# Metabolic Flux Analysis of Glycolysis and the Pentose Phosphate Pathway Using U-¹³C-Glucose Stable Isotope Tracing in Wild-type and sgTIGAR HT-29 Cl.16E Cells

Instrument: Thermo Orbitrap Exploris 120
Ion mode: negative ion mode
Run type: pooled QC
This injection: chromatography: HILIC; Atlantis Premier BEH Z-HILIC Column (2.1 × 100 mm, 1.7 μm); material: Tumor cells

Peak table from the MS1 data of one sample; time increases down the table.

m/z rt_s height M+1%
554.2523 24 2.4e5 -
84.7260 24 2.4e5 -
90.9552 24 1.9e5 -
354.2471 25 1.0e6 -
299.0265 25 1.0e6 -
842.5913 25 9.6e5 77
370.2785 25 9.2e5 -
321.2199 25 8.9e5 -
237.1860 25 8.1e5 -
239.2017 25 8.0e5 -
762.5082 25 7.6e5 45
90.7313 25 5.7e5 -
803.5636 25 5.1e5 -
433.3324 25 3.7e5 -
345.2435 25 3.6e5 -
745.5148 25 3.5e5 -
870.5469 25 3.4e5 -
534.2838 25 3.3e5 -
300.2625 25 3.2e5 -
577.3432 25 1.8e5 -
309.2047 25 6.7e5 -
815.5638 25 6.7e5 -
299.1497 25 6.5e5 -
760.5128 25 6.3e5 37
804.5765 25 5.8e5 76
556.2681 25 4.6e5 -
872.5636 25 4.5e5 -
793.5695 25 3.9e5 -
831.5948 25 3.9e5 -
597.2025 25 3.9e5 -
87.6166 25 3.8e5 -
805.6159 25 3.6e5 -
323.2205 25 3.4e5 -
734.4972 25 3.4e5 70
85.9996 25 2.7e5 -
217.9765 25 5.3e5 -
339.1812 25 4.3e5 -
441.2706 25 3.4e5 -
249.1860 25 3.0e5 -
125.0972 25 2.0e5 -
672.4978 25 1.9e5 -
299.2592 25 1.5e6 -
168.9894 25 1.4e6 -
144.0455 25 1.3e6 -
211.1702 25 7.8e5 -
293.2123 25 6.1e5 -
317.2123 25 5.5e5 -
343.2278 25 5.1e5 -
898.5791 25 4.5e5 54
169.0870 25 3.6e5 -
358.1530 25 3.1e5 -
150.0019 25 2.9e5 -
283.1552 25 2.6e5 -
355.2503 25 2.5e5 -
379.2466 25 2.4e5 -
285.1707 25 2.4e5 -
445.1868 25 2.3e5 -
825.5833 25 2.3e5 -
234.9835 25 2.2e5 -
689.4957 25 1.9e5 -
764.5451 26 1.4e6 59
342.2472 26 1.1e6 19
736.5133 26 1.1e6 44
151.0401 26 9.7e5 -
319.2279 26 8.6e5 27
714.5080 26 7.7e5 61
87.8406 26 6.1e5 -
223.1704 26 5.9e5 20
195.0663 26 5.1e5 -
742.5390 26 4.4e5 -
764.5229 26 4.4e5 -
197.0204 26 4.2e5 -
255.1967 26 4.2e5 -
349.1445 26 4.2e5 -
800.5831 26 4.0e5 77
362.2913 26 3.9e5 -
283.2279 26 3.3e5 -
136.0166 26 3.0e5 -
285.2436 26 2.9e5 -
224.0565 26 1.4e6 -
734.4610 26 1.3e6 45
295.2279 26 1.2e6 24
281.1734 26 5.5e5 -
207.1391 26 5.4e5 -
748.5497 26 4.2e5 37
765.5043 26 3.3e5 -
537.3644 26 3.0e5 -
287.1428 26 2.8e5 -
794.5379 26 2.6e5 -
873.5660 26 2.6e5 -
273.1708 26 2.5e5 -
775.5497 26 2.2e5 -
708.4460 26 1.4e6 39
413.2091 26 3.8e5 -
707.4333 26 3.4e5 -
688.4923 26 2.5e5 -
285.1344 26 3.8e5 -
235.1703 26 3.5e5 -
314.2159 26 2.7e5 -
267.1966 26 2.2e5 -
